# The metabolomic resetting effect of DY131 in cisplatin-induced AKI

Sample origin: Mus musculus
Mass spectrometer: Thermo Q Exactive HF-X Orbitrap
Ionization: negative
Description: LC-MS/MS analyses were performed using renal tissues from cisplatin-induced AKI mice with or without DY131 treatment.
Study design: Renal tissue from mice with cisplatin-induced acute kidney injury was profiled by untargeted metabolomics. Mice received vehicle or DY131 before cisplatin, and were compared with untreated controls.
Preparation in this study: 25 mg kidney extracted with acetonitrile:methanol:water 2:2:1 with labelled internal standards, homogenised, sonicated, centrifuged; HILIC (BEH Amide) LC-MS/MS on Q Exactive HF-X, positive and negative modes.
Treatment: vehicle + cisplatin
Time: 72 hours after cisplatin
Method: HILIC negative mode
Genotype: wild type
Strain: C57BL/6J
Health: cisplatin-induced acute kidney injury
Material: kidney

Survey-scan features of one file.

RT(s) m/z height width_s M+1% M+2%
450 253.086 8.7e4 5 - -
450 319.009 8.6e4 5 - -
450 191.019 6.2e4 18 - -
450 288.949 5.5e4 9 - -
450 312.855 4.1e4 9 - -
450 367.027 4.0e4 3 - -
451 422.024 9.4e4 4 - -
451 184.001 8.8e4 7 - -
451 231.967 7.1e4 3 - -
451 325.184 2.8e4 26 - -
451 306.857 2.8e4 9 - -
451 309.856 2.6e4 9 - -
451 330.996 2.4e4 15 - -
451 192.065 2.0e4 13 - -
451 293.175 1.8e4 9 - -
452 444.022 2.4e5 6 - -
453 287.017 5.4e4 7 - -
453 109.039 5.0e4 61 - -
453 164.071 2.9e4 13 - -
454 176.916 1.8e5 4 - -
454 195.926 1.6e5 5 - -
454 253.038 1.2e5 4 - -
454 79.956 8.2e4 7 - -
454 336.037 8.0e4 4 - -
454 328.940 7.3e4 6 - -
454 114.055 5.1e4 27 - -
454 248.983 4.9e4 12 - -
455 239.016 2.7e5 11 - -
455 496.072 9.6e4 6 - -
455 168.990 5.8e4 9 - -
456 266.958 8.8e4 8 - -
456 241.011 4.7e4 7 - -
456 175.936 3.8e4 6 - -
456 187.096 3.7e4 24 - -
456 270.931 3.6e4 9 - -
456 290.956 3.5e4 7 - -
456 160.910 2.6e4 48 - -
457 430.038 2.2e5 4 - -
457 662.102 1.9e5 3 - -
457 359.050 9.8e4 5 - -
457 252.914 6.6e4 10 - -
457 343.020 5.7e4 8 - -
458 254.958 1.3e5 6 - -
458 310.993 1.1e5 8 - -
458 261.001 8.2e4 13 - -
458 157.122 5.8e4 10 - -
458 296.914 5.3e4 5 - -
458 246.985 3.0e4 7 - -
458 333.058 2.5e5 3 - -
458 278.967 1.1e5 6 - -
458 338.934 6.4e4 7 - -
458 226.995 6.3e4 23 - -
458 238.905 4.9e4 4 - -
458 370.960 3.8e4 5 - -
458 308.978 3.1e4 4 - -
459 85.028 2.3e5 6 - -
459 187.024 1.3e5 5 - -
459 143.034 8.3e4 7 - -
459 125.023 3.5e4 7 - -
459 509.101 2.8e4 25 - -
460 326.978 1.0e5 5 - -
460 214.012 5.1e4 4 - -
460 336.023 4.9e4 4 - -
460 367.027 4.2e4 11 - -
460 308.854 2.2e4 13 - -
461 463.016 3.9e4 5 - -
461 310.854 3.4e4 16 - -
461 419.541 2.4e4 10 - -
462 398.015 1.2e5 7 - -
462 213.027 9.5e4 5 - -
462 372.023 6.8e4 3 - -
462 312.855 4.5e4 18 - -
462 212.056 4.0e4 4 - -
462 306.856 3.7e4 15 - -
462 196.001 3.6e4 10 - -
462 242.006 3.5e4 8 - -
462 642.154 2.9e4 5 - -
462 257.006 2.5e4 17 - -
463 446.070 1.8e5 5 - -
463 256.045 7.9e4 5 - -
463 464.079 6.6e4 5 - -
463 195.050 4.5e4 13 - -
463 280.060 3.3e4 6 - -
463 297.152 2.6e4 21 - -
463 168.005 2.3e4 7 - -
463 282.038 1.6e4 4 - -
464 487.099 1.9e5 4 - -
464 325.034 1.5e5 5 - -
464 484.026 1.2e5 4 - -
464 547.119 1.1e5 4 - -
464 210.027 9.9e4 4 - -
464 520.118 7.2e4 5 - -
464 240.870 2.3e4 8 - -
464 439.016 1.9e4 5 - -
464 441.021 1.7e4 5 - -
465 298.069 2.6e5 4 - -
465 621.083 6.1e4 5 - -
465 156.000 3.3e4 7 - -
465 603.073 2.7e4 8 - -
466 210.972 3.3e4 9 - -
467 303.083 7.9e4 4 - -
467 244.022 6.8e4 10 - -
467 369.021 6.7e4 5 - -
467 145.049 4.4e4 42 - -
467 159.065 3.0e4 19 - -
467 360.083 3.0e4 10 - -
467 202.025 1.5e4 6 - -
467 194.081 1.4e4 7 - -
468 209.012 1.8e5 4 - -
468 356.098 8.8e4 4 - -
468 166.974 6.6e4 7 - -
468 184.984 6.5e4 4 - -
468 270.001 5.5e4 5 - -
468 455.046 4.6e4 5 - -
468 695.085 4.5e4 4 - -
468 415.989 3.3e4 4 - -
468 177.039 2.3e4 19 - -
469 378.994 9.1e4 4 - -
469 359.109 5.1e4 4 - -
469 430.077 3.4e4 4 - -
469 118.040 2.9e4 25 - -
469 241.022 2.5e4 9 - -
469 158.909 2.0e4 11 - -
470 210.991 1.8e5 4 - -
470 288.949 7.9e4 16 - -
470 332.109 7.3e4 4 - -
470 497.023 3.3e4 7 - -
470 309.856 3.3e4 18 - -
470 330.996 3.2e4 14 - -
470 150.055 2.7e4 9 - -
470 168.102 1.8e4 7 - -
470 170.045 1.7e4 8 - -
471 289.067 2.3e5 4 - -
471 338.038 1.0e5 6 - -
471 337.081 8.7e4 5 - -
471 199.001 7.2e4 8 - -
471 194.905 4.6e4 4 - -
471 387.034 3.9e4 4 - -
471 186.112 1.3e4 8 - -
472 228.051 2.9e5 4 - -
472 275.125 2.1e5 4 - -
472 344.028 8.4e4 4 - -
472 384.034 7.7e4 5 - -
472 311.001 6.2e4 7 - -
472 140.034 2.2e4 9 - -
472 491.090 1.7e4 5 - -
473 168.990 1.5e5 6 - -
473 287.953 2.5e4 18 - -
473 188.055 2.2e4 6 - -
473 253.217 2.1e4 20 - -
474 218.030 1.1e5 3 - -
474 191.019 5.8e4 18 - -
474 184.001 3.7e4 5 - -
474 266.958 1.1e5 7 - -
474 236.947 8.0e4 7 - -
474 661.073 7.8e4 5 - -
474 232.952 3.2e4 3 - -
474 445.016 2.7e4 6 - -
474 502.111 2.5e4 4 - -
474 231.027 2.1e4 6 - -
475 195.991 2.3e5 4 - -
475 98.955 2.1e5 10 - -
475 406.050 5.3e4 5 - -
475 252.017 3.5e4 6 - -
475 271.999 3.3e4 5 - -
475 443.037 2.3e4 5 - -
476 196.894 1.6e5 10 - -
476 354.060 9.7e4 4 - -
476 292.922 8.2e4 7 - -
476 314.905 7.2e4 9 - -
476 396.054 6.3e4 5 - -
476 414.845 6.3e4 8 - -
476 156.000 3.9e4 7 - -
476 512.822 2.7e4 6 - -
477 102.055 5.8e4 11 - -
477 114.055 4.2e4 15 - -
477 197.894 2.6e4 7 - -
477 476.080 2.4e4 7 - -
477 310.948 1.8e4 6 - -
478 174.946 2.1e5 22 - -
478 294.962 1.1e5 6 - -
478 234.941 8.3e4 6 - -
478 259.022 7.2e4 9 - -
478 303.130 7.0e4 4 - -
478 297.039 6.3e4 4 - -
478 92.024 3.0e4 24 - -
479 322.044 2.1e5 5 - -
479 223.986 1.0e5 5 - -
479 580.058 5.1e4 6 - -
479 233.154 2.8e4 10 - -
480 254.913 8.9e4 9 - -
480 334.880 7.3e4 9 - -
480 460.062 3.8e4 5 - -
480 278.949 2.3e4 7 - -
480 282.251 2.0e4 9 - -
481 132.029 1.7e5 4 - -
481 204.014 1.2e5 4 - -
481 320.989 6.7e4 4 - -
481 114.018 5.0e4 26 - -
481 205.034 2.9e4 13 - -
